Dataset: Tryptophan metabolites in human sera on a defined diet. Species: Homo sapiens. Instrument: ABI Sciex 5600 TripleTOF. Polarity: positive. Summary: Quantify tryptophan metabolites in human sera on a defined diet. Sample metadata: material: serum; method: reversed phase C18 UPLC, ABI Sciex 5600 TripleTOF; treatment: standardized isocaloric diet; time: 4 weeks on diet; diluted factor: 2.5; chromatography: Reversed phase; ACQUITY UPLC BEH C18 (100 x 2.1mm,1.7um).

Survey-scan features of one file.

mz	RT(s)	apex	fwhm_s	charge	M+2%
136.074	481	4.0e2	41	-	-
220.136	481	4.0e2	39	-	-
267.190	481	3.9e2	25	-	-
157.103	481	3.4e2	14	-	-
126.973	481	3.4e2	37	-	-
265.170	481	2.4e2	23	-	-
236.965	481	2.1e2	23	-	-
131.961	481	2.1e2	11	-	-
149.073	481	2.0e2	12	-	-
261.159	481	1.9e2	25	-	-
383.308	481	1.8e2	16	-	-
130.097	481	1.7e2	14	-	-
87.949	481	1.7e2	25	-	-
133.941	481	1.0e2	9	-	-
126.066	481	1.0e2	44	-	-
118.946	481	9.8e1	21	-	-
158.133	481	7.5e1	12	-	-
129.982	481	6.8e1	18	-	-
155.121	483	6.1e2	9	-	-
80.055	483	4.6e2	37	-	-
53.016	483	2.8e2	39	-	-
137.108	483	2.3e2	39	-	-
55.937	483	2.2e2	44	-	-
209.101	483	9.7e1	34	-	-
98.068	483	6.2e1	28	-	-
102.962	483	6.2e1	44	-	-
405.293	485	4.5e2	16	-	-
55.012	485	3.8e2	37	-	-
327.178	485	3.5e2	9	-	-
73.949	485	1.7e2	21	-	-
153.142	488	5.3e2	14	-	-
125.997	488	1.8e2	16	-	-
209.141	488	1.8e2	32	-	-
157.982	488	1.6e2	48	-	-
171.098	488	1.6e2	16	-	-
97.962	488	1.6e2	21	-	-
113.045	488	1.4e2	23	-	-
223.118	488	1.2e2	25	-	-
134.083	488	1.1e2	16	-	-
104.017	488	1.1e2	37	-	-
218.950	488	9.1e1	25	-	-
132.016	488	8.5e1	39	-	-
139.088	490	5.4e2	11	-	-
135.129	490	4.9e2	11	-	-
163.127	490	2.5e2	11	-	-
213.132	490	2.3e2	37	-	-
135.957	490	7.7e1	9	-	-
121.075	490	7.3e1	30	-	-
113.069	490	5.0e1	16	-	-
72.086	490	4.6e1	21	-	-
79.004	490	4.6e1	28	-	-
82.020	490	4.1e1	28	-	-
100.940	490	4.0e1	23	-	-
75.950	490	3.6e1	18	-	-
152.120	492	7.8e2	11	-	-
283.186	492	4.7e2	9	-	-
181.140	492	4.0e2	11	-	-
222.169	492	3.9e2	7	-	-
113.972	492	3.9e2	39	-	-
305.192	492	3.2e2	11	-	-
163.091	492	1.9e2	18	-	-
257.163	492	1.5e2	11	-	-
79.060	492	1.5e2	16	-	-
94.072	492	1.4e2	39	-	-
96.052	492	1.3e2	37	-	-
193.107	492	1.3e2	14	-	-
171.014	492	1.2e2	44	-	-
186.167	492	1.1e2	21	-	-
239.265	492	1.0e2	16	-	-
105.078	492	8.1e1	21	-	-
237.136	495	5.0e2	14	-	-
126.976	495	3.1e2	14	-	-
281.166	495	2.8e2	16	-	-
101.949	495	8.5e1	14	-	-
393.340	495	7.7e1	18	-	-
74.065	495	7.4e1	87	-	-
133.040	495	6.1e1	25	-	-
59.052	495	5.9e1	21	-	-
56.015	495	4.3e1	28	-	-
75.049	495	4.3e1	28	-	-
217.128	497	5.1e2	39	-	-
143.972	497	3.5e2	39	-	-
208.966	497	3.1e2	51	-	-
203.073	497	2.9e2	11	-	-
195.116	497	2.5e2	16	-	-
183.120	497	2.3e2	11	-	-
241.279	497	2.2e2	16	-	-
110.970	497	1.9e2	39	-	-
258.913	497	1.8e2	14	-	-
185.132	497	1.7e2	23	-	-
161.113	497	1.6e2	53	-	-
161.029	497	1.5e2	9	-	-
141.002	497	1.4e2	28	-	-
186.240	497	1.3e2	41	-	-
128.080	497	1.2e2	41	-	-
145.968	497	1.1e2	41	-	-
123.111	497	9.9e1	25	-	-
235.157	497	8.6e1	41	-	-
84.951	497	8.2e1	9	-	-
285.161	497	7.6e1	21	-	-
